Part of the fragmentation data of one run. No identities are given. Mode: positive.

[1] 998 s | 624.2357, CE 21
88.1120,100|100.0743,8|127.9074,8|246.9734,9|369.1222,9|537.5362,11|565.5665,21|624.2376,16

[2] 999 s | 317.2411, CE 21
51.2720,10|54.2979,9|57.0238,12|64.5115,11|74.3613,10|102.1277,100|103.3580,10|109.2824,10|314.4358,9

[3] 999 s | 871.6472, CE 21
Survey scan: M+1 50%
91.9607,11|124.8908,10|127.8718,11|209.2012,100|268.7415,10|415.2888,10

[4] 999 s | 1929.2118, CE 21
219.2481,71|275.7957,80|286.2215,68|315.2579,75|329.8822,69|859.5358,89|1477.3313,100

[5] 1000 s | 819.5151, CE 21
114.9417,73|156.1755,100|201.1476,86|402.3252,81|663.0124,76|679.5120,92

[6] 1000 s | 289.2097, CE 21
51.6827,10|54.3525,14|68.4081,11|81.0372,12|88.1120,100|88.3083,10|91.2280,11|116.3489,11|195.4269,11

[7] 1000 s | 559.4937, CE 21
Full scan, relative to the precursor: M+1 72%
64.8864,39|377.0250,49|475.3988,100|517.4431,71

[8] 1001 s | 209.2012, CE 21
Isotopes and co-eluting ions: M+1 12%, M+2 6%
149.0233,4|209.2010,100

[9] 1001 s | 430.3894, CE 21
60.0808,13|64.9775,5|88.9345,5|142.8382,4|158.9640,100|160.0984,4|194.8245,4|226.8549,5|384.3495,4|397.9991,4|430.3882,9

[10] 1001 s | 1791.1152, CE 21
216.5911,90|325.5618,80|339.8476,87|562.4548,100|730.7947,84|1194.3306,92

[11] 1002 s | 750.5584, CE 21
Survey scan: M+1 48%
88.1121,100|750.5585,60

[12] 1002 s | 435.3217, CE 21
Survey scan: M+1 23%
65.0119,47|118.0014,54|140.8315,51|171.8446,59|204.9302,54|248.9513,58|435.3253,100

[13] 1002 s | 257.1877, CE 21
52.0383,1|56.0708,1|65.9995,1|194.0098,1|195.0126,3|196.0048,1|245.8029,1|257.1876,100

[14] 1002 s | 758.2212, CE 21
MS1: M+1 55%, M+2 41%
109.0605,3|149.0449,7|167.0552,3|221.0843,8|281.0509,11|299.0616,26|341.0197,5|355.0704,14|359.0281,15|410.4407,3|415.0367,13|429.0885,14|503.1080,10|523.3890,3|578.7086,3|624.7893,3|758.2214,100

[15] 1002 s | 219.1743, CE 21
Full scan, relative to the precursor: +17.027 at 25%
158.0327,3|219.1743,100

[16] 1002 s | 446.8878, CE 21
54.8938,41|59.0575,45|71.0733,53|83.0227,47|83.8815,45|116.9472,45|129.8473,54|149.0227,49|174.9380,100|184.8768,46|197.9945,45|273.2771,49

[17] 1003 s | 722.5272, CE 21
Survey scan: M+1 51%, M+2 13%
91.0522,2|264.2235,2|301.0229,2|438.9237,2|444.9814,2|495.2657,6|498.6758,3|504.8536,2|510.8021,2|534.5464,3|551.3282,18|607.3909,29|608.3939,4|663.4526,30|722.5265,100

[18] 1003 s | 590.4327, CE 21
102.1277,100|356.2769,17|374.0297,19|411.4930,17|449.4240,17|590.4285,32

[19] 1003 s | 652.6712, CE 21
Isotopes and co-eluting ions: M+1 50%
88.1120,100|124.0561,16|148.0736,16|154.1421,17|440.4119,15|526.0790,16|532.8577,17|590.9880,18

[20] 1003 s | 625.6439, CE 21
88.1121,100|98.1196,17|152.9594,14|169.0226,17|446.4028,15|491.4582,15|513.2568,60|625.6366,33

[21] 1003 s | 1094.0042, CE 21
402.2281,88|466.8233,87|485.3582,95|507.2847,87|539.1321,93|679.9751,100

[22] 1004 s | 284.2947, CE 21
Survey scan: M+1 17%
88.0757,1|284.2947,100

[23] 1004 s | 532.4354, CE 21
142.1227,100|142.1585,22|168.1650,20|333.0188,21

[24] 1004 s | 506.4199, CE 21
114.1438,69|116.1071,100|124.9897,81|125.9125,75|252.9341,80|255.2538,83|334.8484,76

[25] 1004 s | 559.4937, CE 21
64.9776,48|116.9596,46|117.8489,41|158.9641,100|170.1538,89|188.8251,40

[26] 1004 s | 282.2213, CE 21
50.7916,4|53.2196,4|99.9252,5|102.1731,4|125.3542,4|138.6213,4|203.4045,4|282.2218,100

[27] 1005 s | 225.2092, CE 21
88.1121,15|95.0856,7|100.1120,100|102.1276,83

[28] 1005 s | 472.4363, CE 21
55.9642,29|57.0042,32|57.0426,27|74.8767,33|78.0460,27|81.0379,32|102.1277,100|108.0293,30|193.9935,29|307.9991,27|350.7448,35|463.7924,32

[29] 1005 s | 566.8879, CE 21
105.1108,34|158.9639,85|174.1800,35|194.1813,33|196.8089,45|242.2444,33|281.2959,48|282.2790,69|283.2826,43|299.3051,63|304.2118,32|309.3277,51|310.3105,63|311.3130,100|327.3381,62|328.3413,45|430.9132,35|563.2055,41

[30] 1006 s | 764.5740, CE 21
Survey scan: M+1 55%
102.1276,100|764.5739,37

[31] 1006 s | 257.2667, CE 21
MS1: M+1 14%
82.8910,1|195.0119,2|196.0056,2|202.0656,1|203.1195,1|257.2668,100

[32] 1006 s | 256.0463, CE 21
88.0757,7|125.1072,9|174.1061,7|194.0092,68|256.0460,100

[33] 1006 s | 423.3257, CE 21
107.8502,7|117.9197,7|122.9675,9|126.0283,7|202.0658,10|400.8222,7|423.3261,100

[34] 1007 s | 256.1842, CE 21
125.1072,1|157.0791,1|194.0092,4|207.1849,1|256.1840,100

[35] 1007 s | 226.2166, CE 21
62.9818,2|63.8967,3|86.0966,4|100.1122,6|103.1311,3|126.1279,7|154.1595,4|166.1589,5|226.2167,100

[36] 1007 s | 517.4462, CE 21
104.0549,85|113.0506,72|178.9330,78|249.8025,78|392.8387,82|392.9769,100

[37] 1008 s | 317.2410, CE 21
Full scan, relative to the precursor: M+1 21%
102.1277,100|141.8576,8|166.1207,8|222.9671,9|252.9922,8

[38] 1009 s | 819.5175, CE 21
122.1752,72|152.5136,79|156.1750,100|178.1696,81|719.3109,74

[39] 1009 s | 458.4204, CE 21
80.0723,97|95.8695,95|132.0160,93|402.4497,100

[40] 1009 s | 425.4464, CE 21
63.0912,82|63.9018,82|114.0805,100|274.2550,87|277.1567,87

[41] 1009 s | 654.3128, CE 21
88.1122,100|158.9645,25|172.9013,22|218.1625,24|360.4049,25|531.1045,24|624.7506,24

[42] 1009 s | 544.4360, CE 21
74.8888,37|110.8464,37|167.9934,59|202.0656,68|227.0835,100|423.4827,40

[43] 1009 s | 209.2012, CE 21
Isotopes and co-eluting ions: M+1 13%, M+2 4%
149.0232,4|167.0338,1|209.2009,100

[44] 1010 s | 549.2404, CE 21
84.0642,57|118.1096,55|152.9043,62|163.8085,63|413.2676,100|489.5802,59

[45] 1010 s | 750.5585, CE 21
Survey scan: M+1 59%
88.1120,100|750.5582,63

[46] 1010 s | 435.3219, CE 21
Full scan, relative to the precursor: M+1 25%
81.1097,38|82.0090,37|82.0835,35|201.1936,35|206.7859,35|208.1286,36|268.8512,36|322.7584,35|340.8500,40|435.3230,100

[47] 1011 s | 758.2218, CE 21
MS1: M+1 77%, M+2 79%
149.0451,10|221.0842,6|225.0436,4|239.0953,7|281.0512,13|287.1226,3|299.0617,25|339.3878,3|341.0183,10|344.9768,5|353.0146,4|355.0703,13|359.0281,16|415.0379,15|429.0898,15|503.1072,10|758.2208,100

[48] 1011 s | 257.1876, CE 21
74.8826,1|103.0888,1|194.0089,1|195.0126,2|196.0056,2|239.0014,1|257.1875,100

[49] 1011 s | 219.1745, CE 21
53.9229,2|98.0684,2|126.0025,3|159.9879,2|181.9630,2|219.1742,100

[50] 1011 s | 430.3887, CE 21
60.0809,16|64.9775,12|83.0047,4|92.0075,5|98.9842,6|105.8950,5|128.9630,5|148.8701,5|158.9639,100|294.9577,5|327.6888,5|343.7610,6|352.2542,5|360.0288,6|430.3875,8

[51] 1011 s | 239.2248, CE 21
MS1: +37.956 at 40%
89.0598,6|102.1276,100

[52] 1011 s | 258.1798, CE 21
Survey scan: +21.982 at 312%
196.0052,10|196.9295,4|249.1522,4|258.1788,100

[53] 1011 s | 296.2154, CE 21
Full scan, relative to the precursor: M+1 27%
83.0857,1|125.1073,22|207.1856,47|296.2155,100

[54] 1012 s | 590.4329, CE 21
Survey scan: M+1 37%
102.1276,100|103.9255,11|135.0966,14|181.2263,13|204.7703,13|279.7513,14|293.0760,14|334.7683,14|377.2859,12|448.8535,12|590.4301,29

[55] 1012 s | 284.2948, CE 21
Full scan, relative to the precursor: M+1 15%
284.0561,2|284.2946,100

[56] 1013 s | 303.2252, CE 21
88.1122,12|96.9517,7|102.1276,100|225.9446,6

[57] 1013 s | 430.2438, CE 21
60.0808,23|64.9753,5|64.9775,19|74.8802,5|158.9639,100|268.2168,6|319.8853,6|347.7095,7|430.2431,76

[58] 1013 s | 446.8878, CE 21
50.6165,29|52.4026,26|54.0946,38|67.6249,31|68.6254,29|73.1334,31|75.7878,26|78.3321,27|84.6504,29|103.1989,28|120.7394,32|138.4841,31|149.0232,80|174.9381,100|261.1975,33|269.3643,30|319.5225,38

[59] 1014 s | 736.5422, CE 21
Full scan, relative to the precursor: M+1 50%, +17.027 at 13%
148.0809,3|172.1687,3|179.7811,3|551.3272,11|607.3895,12|663.4526,12|736.5423,100

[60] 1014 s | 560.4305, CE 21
68.9258,34|85.0174,30|115.0025,36|142.9675,29|163.8747,28|170.1540,100|305.0950,34|455.5195,34|474.0198,31|510.2539,33|518.4520,38|539.0195,32

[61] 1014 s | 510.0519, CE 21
54.9882,77|56.0699,78|83.8858,77|107.9847,100|251.0463,73|285.9455,72|316.9712,81|318.9463,72|348.1829,76|422.7717,90|469.4349,92|488.6610,91

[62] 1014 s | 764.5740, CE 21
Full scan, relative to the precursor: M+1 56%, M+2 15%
102.1277,100|764.5737,34

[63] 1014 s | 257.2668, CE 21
65.0244,1|194.0091,1|195.0125,3|196.0054,1|215.2193,1|257.2668,100

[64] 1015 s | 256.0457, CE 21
125.1073,11|174.1062,9|194.0093,66|256.0463,100

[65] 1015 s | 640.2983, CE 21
100.0294,14|102.1278,100|110.9157,14|177.9359,15|178.7812,15|237.0456,15|257.3128,13|279.2083,16|458.0423,15|508.6037,15

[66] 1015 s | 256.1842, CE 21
88.0757,1|194.0093,4|256.1840,100

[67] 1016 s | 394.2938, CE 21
68.0404,41|71.0856,43|149.0234,56|150.0269,41|151.0274,44|209.1175,100|394.2956,46

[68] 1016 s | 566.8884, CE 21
92.1244,35|107.9881,29|152.8884,36|158.9640,100|197.8214,38|281.2952,52|282.2791,83|283.2817,62|299.3051,50|309.3263,36|310.3101,56|310.3308,43|311.3139,78|327.3377,58|328.3415,62|381.1905,32|430.9131,68

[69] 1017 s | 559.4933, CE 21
73.0322,51|83.0493,47|117.8598,50|123.0667,53|243.8913,49|381.4098,53|475.3979,77|517.4441,100

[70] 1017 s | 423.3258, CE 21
65.9751,6|76.9915,5|343.2190,6|423.3252,100

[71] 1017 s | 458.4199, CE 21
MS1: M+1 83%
85.0880,81|124.9529,87|210.9616,87|323.7399,100|426.2364,81

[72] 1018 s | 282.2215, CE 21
52.9250,4|59.9468,4|63.0283,4|73.9113,4|123.8832,4|157.9915,4|250.1625,4|282.2218,100

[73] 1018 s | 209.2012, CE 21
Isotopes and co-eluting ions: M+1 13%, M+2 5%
149.0233,4|167.0336,1|209.2010,100

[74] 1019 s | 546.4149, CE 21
82.0064,37|156.1382,100|178.2040,39|534.7718,50

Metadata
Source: Homo sapiens; human cytomegalovirus
Acquired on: Thermo Orbitrap Exploris 240
Study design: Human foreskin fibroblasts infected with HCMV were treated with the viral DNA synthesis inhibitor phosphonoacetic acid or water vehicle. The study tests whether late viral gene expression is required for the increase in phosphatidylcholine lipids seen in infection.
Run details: time: 72 hours post infection; treatment: HCMV infection with phosphonoacetic acid; dose: 100 ug/mL; strain: primary human foreskin fibroblasts (HFF); method: positive mode, reversed phase C18; material: cultured primary fibroblast cells
Dataset: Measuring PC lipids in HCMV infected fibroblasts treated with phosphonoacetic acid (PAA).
